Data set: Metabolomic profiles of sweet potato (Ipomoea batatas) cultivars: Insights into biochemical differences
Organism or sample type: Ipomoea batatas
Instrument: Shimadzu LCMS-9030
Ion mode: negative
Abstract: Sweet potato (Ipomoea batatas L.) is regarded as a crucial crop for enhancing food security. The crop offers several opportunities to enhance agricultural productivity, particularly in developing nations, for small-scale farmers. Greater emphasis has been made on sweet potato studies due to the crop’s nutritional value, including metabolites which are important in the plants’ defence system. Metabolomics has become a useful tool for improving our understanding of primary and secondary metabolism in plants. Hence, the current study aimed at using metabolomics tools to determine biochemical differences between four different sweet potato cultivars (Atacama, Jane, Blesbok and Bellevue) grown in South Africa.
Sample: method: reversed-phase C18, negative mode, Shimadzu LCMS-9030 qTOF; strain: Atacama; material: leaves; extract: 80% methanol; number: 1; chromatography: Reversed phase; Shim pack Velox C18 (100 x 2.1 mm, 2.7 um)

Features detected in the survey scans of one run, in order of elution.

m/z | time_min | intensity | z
580.971 | 6.40 | 3.2e3 | -
576.679 | 6.40 | 2.1e3 | -
574.703 | 6.40 | 1.9e3 | -
575.162 | 6.40 | 1.8e3 | -
575.957 | 6.40 | 1.7e3 | -
580.200 | 6.40 | 1.5e3 | -
576.307 | 6.40 | 1.4e3 | 3
573.972 | 6.40 | 1.0e3 | -
575.861 | 6.40 | 1.0e3 | -
580.031 | 6.40 | 3.3e3 | -
575.016 | 6.40 | 2.2e3 | -
298.157 | 6.40 | 2.0e3 | -
575.463 | 6.40 | 2.0e3 | -
580.168 | 6.40 | 1.9e3 | -
574.866 | 6.40 | 1.7e3 | -
662.267 | 6.40 | 1.5e3 | -
573.688 | 6.40 | 1.3e3 | -
581.356 | 6.40 | 1.3e3 | -
573.049 | 6.40 | 1.2e3 | -
722.160 | 6.40 | 1.1e3 | -
579.910 | 6.41 | 4.4e3 | -
579.973 | 6.41 | 3.4e3 | -
580.926 | 6.41 | 3.2e3 | -
676.189 | 6.41 | 2.2e3 | -
575.672 | 6.41 | 2.0e3 | -
713.137 | 6.41 | 1.3e3 | 1
628.216 | 6.41 | 1.1e3 | -
580.320 | 6.41 | 1.1e3 | -
579.541 | 6.41 | 2.6e3 | -
574.800 | 6.41 | 2.2e3 | -
574.909 | 6.41 | 1.9e3 | -
579.706 | 6.41 | 1.8e3 | -
576.747 | 6.41 | 1.6e3 | -
575.292 | 6.41 | 1.4e3 | 2
579.476 | 6.42 | 2.5e3 | -
576.840 | 6.42 | 1.9e3 | -
579.220 | 6.42 | 1.8e3 | -
575.504 | 6.42 | 1.6e3 | -
572.852 | 6.42 | 1.5e3 | 3
572.965 | 6.42 | 1.1e3 | -
578.619 | 6.42 | 4.3e3 | -
723.210 | 6.42 | 2.8e3 | -
576.863 | 6.42 | 1.7e3 | -
574.714 | 6.42 | 1.6e3 | 2
573.645 | 6.42 | 1.4e3 | -
581.512 | 6.42 | 1.3e3 | 2
719.200 | 6.42 | 1.2e3 | -
573.238 | 6.42 | 1.2e3 | 3
575.319 | 6.42 | 1.1e3 | 2
580.779 | 6.42 | 1.0e3 | -
576.128 | 6.42 | 1.0e3 | -
579.653 | 6.42 | 1.0e3 | -
579.200 | 6.42 | 3.6e3 | -
580.434 | 6.42 | 2.7e3 | -
579.393 | 6.42 | 2.1e3 | -
573.131 | 6.42 | 2.0e3 | -
574.490 | 6.42 | 1.6e3 | -
574.095 | 6.42 | 1.3e3 | -
572.619 | 6.42 | 1.3e3 | -
574.975 | 6.42 | 1.1e3 | -
573.056 | 6.42 | 9.9e2 | -
580.062 | 6.43 | 3.3e3 | 1
576.047 | 6.43 | 2.1e3 | -
575.183 | 6.43 | 1.9e3 | -
575.132 | 6.43 | 1.6e3 | 3
580.843 | 6.43 | 1.4e3 | 3
783.231 | 6.43 | 1.3e3 | -
576.655 | 6.43 | 1.3e3 | -
580.362 | 6.43 | 2.7e3 | -
580.476 | 6.43 | 2.4e3 | 3
576.908 | 6.43 | 2.4e3 | -
575.597 | 6.43 | 1.9e3 | -
576.831 | 6.43 | 1.9e3 | -
576.398 | 6.43 | 1.5e3 | -
581.478 | 6.43 | 1.3e3 | 3
572.938 | 6.43 | 1.0e3 | -
582.281 | 6.44 | 2.3e3 | 1
580.583 | 6.44 | 1.3e3 | -
574.769 | 6.44 | 1.2e3 | -
769.215 | 6.44 | 1.2e3 | -
576.203 | 6.44 | 1.2e3 | -
574.252 | 6.44 | 1.1e3 | -
580.894 | 6.44 | 2.3e3 | -
575.668 | 6.44 | 2.3e3 | 2
707.228 | 6.44 | 1.5e3 | -
581.588 | 6.44 | 1.4e3 | 2
575.618 | 6.44 | 1.1e3 | -
711.137 | 6.44 | 1.0e3 | -
578.761 | 6.44 | 4.1e3 | -
579.833 | 6.44 | 3.7e3 | -
578.565 | 6.44 | 3.6e3 | -
718.198 | 6.44 | 1.9e3 | -
576.787 | 6.44 | 1.8e3 | -
575.022 | 6.44 | 1.6e3 | 2
461.232 | 6.44 | 1.2e3 | -
572.893 | 6.44 | 1.1e3 | -
575.811 | 6.44 | 9.8e2 | -
661.265 | 6.45 | 4.3e3 | -
573.212 | 6.45 | 2.5e3 | -
574.182 | 6.45 | 1.9e3 | -
580.868 | 6.45 | 1.6e3 | -
573.281 | 6.45 | 1.6e3 | 3
312.205 | 6.45 | 1.5e3 | -
575.429 | 6.45 | 1.4e3 | -
574.321 | 6.45 | 1.4e3 | 3
572.920 | 6.45 | 1.2e3 | -
576.461 | 6.45 | 1.1e3 | -
581.152 | 6.45 | 1.1e3 | -
580.098 | 6.45 | 3.1e3 | -
579.802 | 6.45 | 2.6e3 | -
579.771 | 6.45 | 2.1e3 | -
574.344 | 6.45 | 2.1e3 | -
576.255 | 6.45 | 2.0e3 | -
579.420 | 6.45 | 2.0e3 | -
573.147 | 6.45 | 1.5e3 | -
573.687 | 6.45 | 1.3e3 | -
578.732 | 6.46 | 4.5e3 | -
580.548 | 6.46 | 1.9e3 | -
574.560 | 6.46 | 1.5e3 | -
581.553 | 6.46 | 1.4e3 | -
575.105 | 6.46 | 1.0e3 | -
578.647 | 6.46 | 3.3e3 | -
578.673 | 6.46 | 2.7e3 | -
575.912 | 6.46 | 1.8e3 | 2
576.358 | 6.46 | 1.5e3 | -
574.741 | 6.46 | 1.4e3 | -
575.653 | 6.46 | 1.3e3 | 3
575.977 | 6.46 | 1.2e3 | -
575.873 | 6.46 | 1.2e3 | -
724.215 | 6.46 | 1.2e3 | -
580.698 | 6.46 | 1.1e3 | -
578.506 | 6.46 | 3.8e3 | -
693.199 | 6.46 | 2.6e3 | 1
573.110 | 6.46 | 2.0e3 | 2
574.998 | 6.46 | 1.8e3 | -
576.805 | 6.46 | 1.8e3 | -
576.848 | 6.46 | 1.7e3 | -
574.914 | 6.46 | 1.4e3 | 3
574.139 | 6.46 | 1.3e3 | -
593.154 | 6.46 | 1.3e3 | -
575.491 | 6.46 | 1.1e3 | 2
582.864 | 6.46 | 1.1e3 | -
579.509 | 6.47 | 2.5e3 | 3
574.366 | 6.47 | 2.0e3 | 3
581.093 | 6.47 | 1.3e3 | -
573.168 | 6.47 | 1.1e3 | -
576.110 | 6.47 | 1.1e3 | -
572.209 | 6.47 | 9.9e2 | -
580.004 | 6.47 | 3.4e3 | -
581.003 | 6.47 | 2.3e3 | -
579.322 | 6.47 | 2.2e3 | -
576.783 | 6.47 | 1.8e3 | -
576.639 | 6.47 | 1.5e3 | -
575.750 | 6.47 | 1.3e3 | -
594.349 | 6.47 | 1.0e3 | -
572.158 | 6.47 | 9.9e2 | -
647.260 | 6.48 | 3.7e3 | -
697.228 | 6.48 | 3.1e3 | -
579.445 | 6.48 | 3.0e3 | -
575.359 | 6.48 | 1.7e3 | 3
574.575 | 6.48 | 1.5e3 | -
579.740 | 6.48 | 1.4e3 | -
573.765 | 6.48 | 1.4e3 | -
575.784 | 6.48 | 1.3e3 | -
575.954 | 6.48 | 1.3e3 | -
640.170 | 6.48 | 1.3e3 | -
575.214 | 6.48 | 1.2e3 | -
501.145 | 6.48 | 1.2e3 | -
661.230 | 6.48 | 1.1e3 | -
573.479 | 6.48 | 1.4e3 | -
574.019 | 6.48 | 1.3e3 | -
566.276 | 6.48 | 1.2e3 | -
580.136 | 6.48 | 2.5e3 | -
574.524 | 6.48 | 2.4e3 | -
811.469 | 6.48 | 1.3e3 | 1
572.593 | 6.48 | 1.3e3 | -
574.720 | 6.48 | 1.2e3 | -
676.148 | 6.48 | 1.2e3 | -
575.439 | 6.48 | 1.0e3 | 2
581.031 | 6.49 | 1.9e3 | -
602.198 | 6.49 | 1.5e3 | -
574.027 | 6.49 | 1.3e3 | -
561.426 | 6.49 | 1.1e3 | -
581.322 | 6.49 | 1.1e3 | -
573.047 | 6.49 | 1.0e3 | -
713.244 | 6.49 | 2.9e3 | -
560.810 | 6.49 | 2.4e3 | -
576.880 | 6.49 | 1.5e3 | -
574.199 | 6.49 | 1.4e3 | -
561.258 | 6.49 | 1.3e3 | -
593.349 | 6.49 | 1.2e3 | -
562.913 | 6.49 | 1.2e3 | -
573.938 | 6.49 | 1.1e3 | -
559.812 | 6.50 | 3.4e3 | -
565.270 | 6.50 | 2.1e3 | -
638.173 | 6.50 | 1.5e3 | -
561.204 | 6.50 | 1.4e3 | -
561.873 | 6.50 | 1.0e3 | -
572.921 | 6.50 | 1.0e3 | -
560.892 | 6.50 | 3.3e3 | -
